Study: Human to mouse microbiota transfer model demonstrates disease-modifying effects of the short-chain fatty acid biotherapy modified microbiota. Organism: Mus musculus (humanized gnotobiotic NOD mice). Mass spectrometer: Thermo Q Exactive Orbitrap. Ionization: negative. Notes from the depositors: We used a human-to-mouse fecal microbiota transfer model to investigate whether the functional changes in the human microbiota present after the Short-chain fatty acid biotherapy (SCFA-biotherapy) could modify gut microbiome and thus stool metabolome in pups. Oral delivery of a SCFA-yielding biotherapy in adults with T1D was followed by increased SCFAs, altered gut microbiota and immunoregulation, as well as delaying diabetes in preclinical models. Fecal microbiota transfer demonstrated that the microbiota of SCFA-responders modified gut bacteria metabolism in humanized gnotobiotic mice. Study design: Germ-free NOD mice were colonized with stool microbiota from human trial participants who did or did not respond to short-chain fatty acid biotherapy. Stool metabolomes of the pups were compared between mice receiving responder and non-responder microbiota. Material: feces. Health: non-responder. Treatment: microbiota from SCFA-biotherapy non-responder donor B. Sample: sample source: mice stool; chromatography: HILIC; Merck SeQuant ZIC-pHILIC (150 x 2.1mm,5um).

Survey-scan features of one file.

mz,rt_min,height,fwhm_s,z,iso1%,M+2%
480.3110,4.48,3.7e6,39,-,-,-
601.2866,4.48,3.1e6,11,-,-,-
250.1533,4.49,5.1e6,7,-,-,-
290.1355,4.51,6.7e7,52,-,-,-
279.1816,4.51,6.4e6,11,-,-,-
503.3356,4.51,4.5e6,52,-,-,-
281.1968,4.51,3.4e6,14,-,-,-
283.2514,4.54,3.6e6,7,-,-,-
442.2806,4.54,3.1e6,23,-,-,-
393.2273,4.55,4.1e6,36,-,-,-
330.2360,4.55,3.3e6,21,-,-,-
251.0558,4.57,5.8e6,9,-,-,-
279.2072,4.57,5.6e6,6,-,-,-
241.0867,4.57,4.2e6,24,-,-,-
331.2484,4.58,7.0e6,15,-,-,-
405.2641,4.58,6.5e6,18,-,-,-
290.6372,4.60,2.5e7,51,-,-,-
487.3417,4.60,1.6e7,39,1,36,-
409.2221,4.61,9.3e6,29,1,40,-
605.4049,4.61,5.3e6,33,-,-,-
187.0881,4.61,5.3e6,31,-,-,-
367.2116,4.61,3.9e6,25,-,-,-
229.1554,4.61,3.6e6,9,-,-,-
409.2857,4.63,2.9e6,11,-,-,-
514.2836,4.64,9.1e6,34,-,-,-
573.2718,4.64,4.2e6,17,2,53,-
456.2353,4.64,3.9e6,12,2,54,-
619.2971,4.66,5.3e6,24,1,55,-
407.2795,4.67,6.2e7,12,1,33,-
471.2406,4.67,1.5e7,13,2,51,-
565.3215,4.67,5.2e6,5,-,-,-
943.4889,4.67,4.0e6,8,1,47,-
341.1964,4.67,3.9e6,7,-,-,-
283.1458,4.69,3.7e8,14,2,35,-
249.1493,4.69,1.3e8,19,2,34,-
567.2987,4.69,6.1e7,9,1,33,10
196.0937,4.69,4.3e7,7,2,21,-
343.2120,4.69,3.7e7,7,1,20,-
423.2745,4.69,2.5e7,8,1,29,5
499.3056,4.69,2.5e7,32,1,37,-
234.1093,4.69,2.1e7,7,2,34,-
204.0912,4.69,1.8e7,5,2,17,-
291.1440,4.69,1.6e7,11,2,41,-
491.2853,4.69,1.6e7,7,1,35,14
345.2280,4.69,1.4e7,6,1,28,-
195.0851,4.69,1.1e7,6,2,25,-
515.3005,4.69,1.1e7,6,1,36,-
235.1173,4.69,1.1e7,9,2,32,-
458.2756,4.69,1.0e7,5,1,25,-
427.2331,4.69,9.5e6,5,1,21,-
327.2160,4.69,8.9e6,8,1,19,-
227.1287,4.69,7.7e6,5,-,-,-
421.2587,4.69,7.0e6,7,1,37,-
359.2071,4.69,6.3e6,6,1,29,-
273.1704,4.69,6.2e6,8,-,-,-
385.2225,4.69,5.6e6,7,-,-,-
383.2071,4.69,5.6e6,8,1,24,-
228.6341,4.69,5.5e6,5,-,-,-
466.2901,4.69,5.4e6,5,1,32,-
186.0806,4.69,4.9e6,7,-,-,-
637.3083,4.69,4.7e6,8,1,53,-
128.0350,4.69,4.7e6,6,-,-,-
411.2377,4.69,4.6e6,13,-,-,-
241.1150,4.69,4.4e6,6,-,-,-
425.2177,4.69,4.4e6,10,-,-,-
430.2264,4.69,4.2e6,4,-,-,-
214.6095,4.69,4.1e6,6,2,37,-
200.5939,4.69,3.9e6,5,-,-,-
225.1131,4.69,3.7e6,7,-,-,-
323.6588,4.69,3.7e6,5,-,-,-
295.1298,4.69,3.5e6,8,-,-,-
264.6235,4.69,3.5e6,6,-,-,-
450.2963,4.69,3.5e6,10,-,-,-
245.6441,4.69,3.2e6,5,-,-,-
349.1401,4.69,3.0e6,9,-,-,-
387.2378,4.69,2.9e6,8,-,-,-
357.1910,4.69,2.8e6,5,-,-,-
257.1470,4.70,6.6e7,6,2,35,-
250.1573,4.70,6.4e7,6,2,30,-
242.1069,4.70,5.8e7,5,2,25,-
501.3211,4.70,2.6e7,13,1,41,-
393.1945,4.70,2.0e7,12,1,22,-
258.1548,4.70,1.6e7,6,2,26,-
171.1024,4.70,1.3e7,28,-,-,-
210.1259,4.70,1.3e7,5,2,22,-
273.1347,4.70,1.2e7,5,2,32,-
409.1912,4.70,1.1e7,5,1,21,-
391.1791,4.70,8.4e6,6,1,30,-
485.2195,4.70,8.2e6,7,-,-,-
194.0778,4.70,7.7e6,5,2,18,-
298.1327,4.70,7.4e6,8,2,31,-
547.2768,4.70,6.2e6,6,1,31,-
300.1400,4.70,6.2e6,7,2,39,-
432.2424,4.70,5.2e6,5,-,-,-
203.0834,4.70,4.6e6,9,2,29,-
215.6172,4.70,4.0e6,6,-,-,-
407.1753,4.70,3.9e6,9,-,-,-
293.1323,4.70,3.7e6,5,-,-,-
389.1633,4.70,3.6e6,11,1,39,-
407.2064,4.70,3.5e6,21,-,-,-
552.2678,4.70,3.5e6,9,2,102,-
653.3378,4.70,3.4e6,5,-,-,-
401.2168,4.70,3.3e6,6,-,-,-
448.2368,4.70,3.3e6,5,-,-,-
243.1147,4.72,1.8e7,8,2,27,-
172.1105,4.72,5.3e6,5,-,-,-
487.2356,4.73,3.0e6,13,-,-,-
243.1710,4.97,7.3e6,7,-,-,-
298.1321,4.97,5.9e6,8,-,-,-
407.2796,4.99,1.0e8,7,1,26,5
242.1070,4.99,6.1e7,7,2,31,-
250.1573,4.99,4.3e7,8,2,32,-
255.1236,4.99,3.1e7,8,1,17,-
171.1025,4.99,2.3e7,5,-,-,-
258.1548,4.99,1.9e7,6,2,33,-
248.0925,4.99,1.7e7,10,1,16,-
210.1260,4.99,1.2e7,6,2,22,-
239.1287,4.99,9.4e6,7,-,-,-
238.1080,4.99,8.4e6,8,1,13,-
491.2852,4.99,8.3e6,11,-,-,-
458.2759,4.99,6.5e6,6,1,28,-
196.5956,4.99,4.8e6,5,-,-,-
272.0930,4.99,4.1e6,7,1,21,-
423.2746,5.00,5.0e7,6,1,28,5
343.2122,5.00,4.7e7,5,1,20,-
243.1148,5.00,4.3e7,8,2,31,-
345.2282,5.00,1.9e7,5,1,19,-
194.0780,5.00,1.1e7,6,2,18,-
359.2069,5.00,1.0e7,7,1,20,-
485.2200,5.00,1.0e7,6,1,40,-
427.2334,5.00,9.5e6,6,1,21,-
204.0912,5.00,9.0e6,6,2,22,-
273.1705,5.00,8.9e6,5,-,-,-
273.1348,5.00,8.8e6,6,2,37,-
487.2365,5.00,8.4e6,15,1,31,14
421.2590,5.00,7.9e6,8,1,30,-
195.0855,5.00,7.8e6,5,2,30,-
517.3163,5.00,7.5e6,44,-,-,-
229.1553,5.00,7.1e6,8,-,-,-
349.1404,5.00,6.4e6,7,-,-,-
295.1297,5.00,6.2e6,12,-,-,-
637.3085,5.00,6.2e6,7,1,31,-
383.2071,5.00,5.9e6,6,1,22,-
341.1965,5.00,5.3e6,6,1,17,-
425.2177,5.00,5.3e6,7,1,21,-
357.1913,5.00,4.7e6,7,1,19,17
203.1287,5.00,4.7e6,6,-,-,-
385.2226,5.00,4.6e6,6,1,21,-
318.1507,5.00,4.4e6,5,2,40,-
172.1111,5.00,4.3e6,5,2,33,-
432.2415,5.00,3.9e6,5,1,38,-
262.1133,5.00,3.9e6,6,2,29,-
203.0834,5.00,3.8e6,9,-,-,-
225.1135,5.00,3.5e6,7,-,-,-
330.2030,5.00,3.4e6,6,-,-,-
211.1336,5.00,3.3e6,6,-,-,-
215.6174,5.00,3.2e6,5,-,-,-
228.6342,5.00,3.2e6,5,-,-,-
327.1806,5.00,3.1e6,6,-,-,-
315.1437,5.00,3.1e6,6,-,-,-
271.1547,5.00,3.1e6,9,-,-,-
540.2555,5.00,3.0e6,6,-,-,-
260.6150,5.00,3.0e6,5,-,-,-
317.1967,5.00,2.9e6,6,-,-,-
300.1928,5.00,2.8e6,6,-,-,-
393.2641,5.00,2.8e6,5,-,-,-
361.2229,5.02,1.0e7,10,1,20,-
547.2772,5.02,4.9e6,6,1,34,-
319.0737,5.02,3.8e6,13,2,45,-
466.2909,5.02,3.6e6,7,1,30,-
554.2824,5.02,3.5e6,5,1,31,-
409.2592,5.02,3.3e6,9,-,-,-
401.2171,5.02,3.1e6,7,-,-,-
264.6231,5.02,3.1e6,7,-,-,-
211.0976,5.02,3.1e6,5,-,-,-
393.1666,5.02,3.1e6,8,-,-,-
227.1287,5.03,8.5e6,64,1,15,-
389.1634,5.03,6.3e6,7,1,31,-
285.1704,5.18,1.3e7,26,1,20,-
251.0559,5.26,8.2e6,26,1,13,-
236.0561,5.28,4.3e6,30,-,-,-
182.0457,5.31,3.4e6,23,1,10,-
287.1861,5.40,1.3e7,56,-,-,-
182.0456,5.96,3.3e6,15,1,9,-
241.0864,5.99,3.0e6,60,1,17,-
112.9854,6.02,4.1e6,20,-,-,-
264.0874,6.10,7.0e6,65,-,-,-
271.0607,6.16,1.4e7,27,1,17,-
269.0453,6.19,6.4e6,31,-,-,-
323.0767,6.23,3.4e6,104,-,-,-
269.0663,6.25,3.1e7,44,1,13,-
106.0408,7.46,3.2e6,4,-,-,-
281.1300,7.47,4.2e6,21,2,36,-
269.0453,7.49,6.4e6,18,1,18,-
271.0607,7.52,1.6e7,13,1,16,-
114.9361,7.53,4.6e6,11,-,-,-
179.0347,7.56,5.4e6,9,1,11,-
451.3282,7.58,8.5e6,7,1,26,-
513.3285,7.58,7.0e6,7,1,44,-
487.3414,7.58,6.0e6,8,1,39,-
739.4965,7.58,3.7e6,9,1,47,-
305.1248,7.58,3.3e6,11,-,-,-
237.1240,7.58,3.2e6,10,-,-,-
225.1605,7.59,1.0e7,6,1,19,-
471.2409,7.59,9.9e6,11,2,52,-
257.0816,7.59,8.9e6,8,1,14,-
250.6590,7.59,7.1e6,9,-,-,-
501.3212,7.59,6.4e6,12,-,-,-
87.0445,7.59,4.0e6,5,-,-,-
677.4951,7.59,3.4e6,7,-,-,-
232.0282,7.61,7.7e7,8,1,10,4
315.1235,7.61,3.7e7,8,1,21,-
117.0555,7.61,1.6e7,8,-,-,-
258.1550,7.61,1.5e7,8,2,41,-
288.0879,7.61,1.3e7,9,-,-,-
161.0817,7.61,1.1e7,8,-,-,-
393.0821,7.61,1.1e7,8,1,17,-
282.0613,7.61,5.5e6,9,-,-,-
236.0565,7.61,4.4e6,9,-,-,-
176.0387,7.61,3.9e6,9,-,-,-
286.1751,7.61,3.7e6,7,-,-,-
171.1025,7.61,3.6e6,14,-,-,-
269.0664,7.62,2.7e8,5,1,14,-
452.2773,7.62,1.3e7,5,1,22,-
319.0738,7.62,1.3e7,10,2,33,-
304.0687,7.62,7.8e6,11,-,-,-
221.0452,7.62,7.5e6,5,-,-,-
341.0869,7.62,4.6e6,11,-,-,-
217.0714,7.62,4.6e6,10,-,-,-
514.2841,7.62,4.3e6,5,-,-,-
517.3162,7.62,4.2e6,9,1,33,-
379.1023,7.62,3.9e6,5,-,-,-
323.1244,7.62,3.8e6,17,-,-,-
639.1555,7.62,3.7e6,19,-,-,-
399.1915,7.62,3.5e6,5,-,-,-
376.1034,7.62,2.9e6,8,-,-,-
366.1186,7.62,2.8e6,7,-,-,-
239.0559,7.64,8.2e7,5,1,11,-
407.2796,7.64,5.5e7,5,1,25,4
282.1380,7.64,3.1e7,6,2,29,-
415.1867,7.64,3.0e7,4,1,21,-
329.1029,7.64,3.0e7,5,1,20,-
290.1358,7.64,2.6e7,8,2,40,-
438.2618,7.64,2.3e7,5,1,40,11
251.0558,7.64,2.1e7,5,1,13,-
343.2124,7.64,1.4e7,5,-,-,-
395.0975,7.64,1.2e7,6,1,20,-
303.1228,7.64,1.2e7,5,-,-,-
310.0926,7.64,1.1e7,5,-,-,-
121.0405,7.64,9.0e6,4,-,-,-
113.0241,7.64,9.0e6,5,-,-,-
268.0821,7.64,8.1e6,5,-,-,-
491.2850,7.64,7.3e6,5,1,32,-
125.0241,7.64,7.2e6,5,-,-,-
325.0926,7.64,6.7e6,8,-,-,-
270.0976,7.64,6.6e6,7,-,-,-
113.0355,7.64,6.5e6,4,-,-,-
367.2120,7.64,6.5e6,11,1,21,-
458.2755,7.64,6.4e6,5,-,-,-
343.1032,7.64,6.2e6,9,-,-,-
345.2280,7.64,6.2e6,5,-,-,-
324.1085,7.64,6.1e6,6,-,-,-
238.1082,7.64,6.0e6,5,-,-,-
378.1184,7.64,5.8e6,5,-,-,-
210.0769,7.64,5.7e6,7,-,-,-
311.1033,7.64,5.6e6,7,-,-,-
359.2071,7.64,5.5e6,5,-,-,-
289.0927,7.64,5.4e6,9,-,-,-
499.3060,7.64,5.4e6,5,-,-,-
424.2462,7.64,4.9e6,5,1,30,-
280.0819,7.64,4.9e6,6,-,-,-
334.0927,7.64,4.6e6,6,-,-,-
254.1028,7.64,4.5e6,8,-,-,-
380.1331,7.64,4.5e6,5,-,-,-
336.1076,7.64,4.2e6,5,-,-,-
278.1030,7.64,3.9e6,6,-,-,-
229.1555,7.64,3.9e6,5,-,-,-
329.2329,7.64,3.8e6,7,-,-,-
413.1103,7.64,3.6e6,13,-,-,-
225.0766,7.64,3.6e6,8,-,-,-
204.0911,7.64,3.5e6,5,-,-,-
317.1394,7.64,3.5e6,5,-,-,-
340.1388,7.64,3.5e6,7,-,-,-
209.0453,7.64,3.5e6,6,-,-,-
337.0921,7.64,3.5e6,9,-,-,-
235.0615,7.64,3.3e6,6,-,-,-
515.2991,7.64,3.2e6,12,-,-,-
377.0870,7.64,3.2e6,8,-,-,-
195.0857,7.64,3.2e6,7,-,-,-
357.1182,7.64,3.2e6,6,-,-,-
248.0574,7.64,3.2e6,5,-,-,-
338.1232,7.64,3.2e6,5,-,-,-
273.1706,7.64,3.2e6,5,-,-,-
342.2645,7.64,3.1e6,5,-,-,-
213.0405,7.64,3.1e6,9,-,-,-
299.0767,7.64,3.0e6,9,-,-,-
405.2641,7.64,3.0e6,5,-,-,-
445.1139,7.64,3.0e6,6,-,-,-
396.1288,7.64,2.9e6,8,-,-,-
300.1083,7.64,2.9e6,9,-,-,-
354.1184,7.64,2.9e6,7,-,-,-
207.0892,7.64,2.8e6,4,-,-,-
283.1458,7.65,1.6e8,5,2,33,-
264.0874,7.65,4.4e7,7,1,15,-
271.0823,7.65,4.1e7,10,1,14,6
423.2745,7.65,3.7e7,7,1,29,6
242.1068,7.65,3.7e7,12,2,26,-
249.1493,7.65,2.9e7,5,2,39,-
101.0606,7.65,2.7e7,7,1,7,-
567.2988,7.65,2.2e7,4,1,35,-
285.1703,7.65,2.0e7,8,-,-,-
250.1572,7.65,2.0e7,10,1,7,-
201.1241,7.65,1.8e7,7,1,12,-
257.1473,7.65,1.8e7,10,2,27,-
287.0770,7.65,1.6e7,10,-,-,-
158.0820,7.65,1.6e7,5,-,-,-
125.0354,7.65,1.5e7,5,-,-,-
257.0666,7.65,1.4e7,8,1,10,-
149.0276,7.65,1.0e7,7,-,-,-
291.1438,7.65,1.0e7,7,2,35,-
196.0935,7.65,9.3e6,7,2,19,-
294.0979,7.65,8.7e6,9,-,-,-
361.2226,7.65,8.2e6,6,1,32,-
273.1346,7.65,7.7e6,6,2,32,-
252.0874,7.65,7.7e6,8,-,-,-
323.0762,7.65,7.6e6,10,-,-,-
256.1188,7.65,7.4e6,9,-,-,-
253.0715,7.65,6.8e6,9,-,-,-
224.0926,7.65,6.8e6,5,-,-,-
298.1313,7.65,6.4e6,5,2,36,-
223.0611,7.65,6.0e6,9,-,-,-
234.1094,7.65,6.0e6,5,-,-,-
231.1345,7.65,5.9e6,10,-,-,-
485.2202,7.65,5.5e6,7,1,25,-
466.2915,7.65,5.4e6,5,-,-,-
241.0830,7.65,5.3e6,5,-,-,-
237.0403,7.65,5.0e6,13,-,-,-
427.2331,7.65,5.0e6,5,-,-,-
581.2781,7.65,4.9e6,6,-,-,-
250.0718,7.65,4.9e6,6,-,-,-
421.2590,7.65,4.8e6,7,1,41,-
552.2677,7.65,4.8e6,9,-,-,-
289.1281,7.65,4.5e6,11,-,-,-
432.2413,7.65,4.4e6,5,-,-,-
143.0347,7.65,4.3e6,8,-,-,-
547.2765,7.65,4.3e6,6,-,-,-
181.0504,7.65,4.2e6,8,-,-,-
367.1026,7.65,4.2e6,9,-,-,-
238.0718,7.65,4.1e6,9,-,-,-
295.0816,7.65,4.1e6,10,-,-,-
313.0921,7.65,4.1e6,6,-,-,-
286.0928,7.65,4.1e6,10,-,-,-
215.6173,7.65,4.1e6,6,-,-,-
355.1028,7.65,4.0e6,9,-,-,-
240.0881,7.65,4.0e6,10,-,-,-
210.1258,7.65,3.9e6,9,-,-,-
347.1360,7.65,3.9e6,6,-,-,-
135.0449,7.65,3.8e6,5,-,-,-
180.0665,7.65,3.7e6,5,-,-,-
127.0398,7.65,3.7e6,6,-,-,-
331.1195,7.65,3.6e6,5,-,-,-
539.2498,7.65,3.5e6,5,-,-,-
198.0768,7.65,3.5e6,9,-,-,-
235.1180,7.65,3.5e6,5,-,-,-
353.0873,7.65,3.5e6,9,-,-,-
285.0609,7.65,3.5e6,13,-,-,-
393.1933,7.65,3.4e6,5,-,-,-
295.1296,7.65,3.4e6,6,-,-,-
409.2584,7.65,3.4e6,7,-,-,-
128.0351,7.65,3.3e6,6,-,-,-
124.0399,7.65,3.3e6,13,-,-,-
151.0398,7.65,3.3e6,9,-,-,-
308.1135,7.65,3.2e6,7,-,-,-
214.0717,7.65,3.2e6,8,-,-,-
222.0771,7.65,3.2e6,7,-,-,-
311.0775,7.65,3.1e6,10,-,-,-
139.0399,7.65,3.1e6,6,-,-,-
256.0645,7.65,3.1e6,5,-,-,-
637.3081,7.65,3.1e6,6,-,-,-
296.1137,7.65,3.0e6,8,-,-,-
220.0615,7.65,3.0e6,9,-,-,-
182.0457,7.65,3.0e6,7,-,-,-
312.1077,7.65,3.0e6,9,-,-,-
397.1125,7.65,2.9e6,6,-,-,-
307.0720,7.65,2.9e6,5,-,-,-
228.6341,7.65,2.9e6,4,-,-,-
255.0873,7.65,2.9e6,9,-,-,-
234.0769,7.65,2.8e6,8,-,-,-
349.1400,7.65,2.8e6,10,-,-,-
140.0715,7.65,2.8e6,5,-,-,-
243.1145,7.67,8.2e7,10,2,30,-
287.1861,7.67,5.3e7,9,1,17,-
227.1287,7.67,3.5e7,9,1,13,-
121.0293,7.67,2.5e7,8,1,8,-
267.0508,7.67,2.3e7,9,1,10,-
487.2361,7.67,1.7e7,13,1,28,10
199.0610,7.67,8.1e6,11,-,-,-
195.0661,7.67,6.8e6,8,-,-,-
194.0778,7.67,6.1e6,7,2,24,-
231.0508,7.67,5.0e6,10,-,-,-
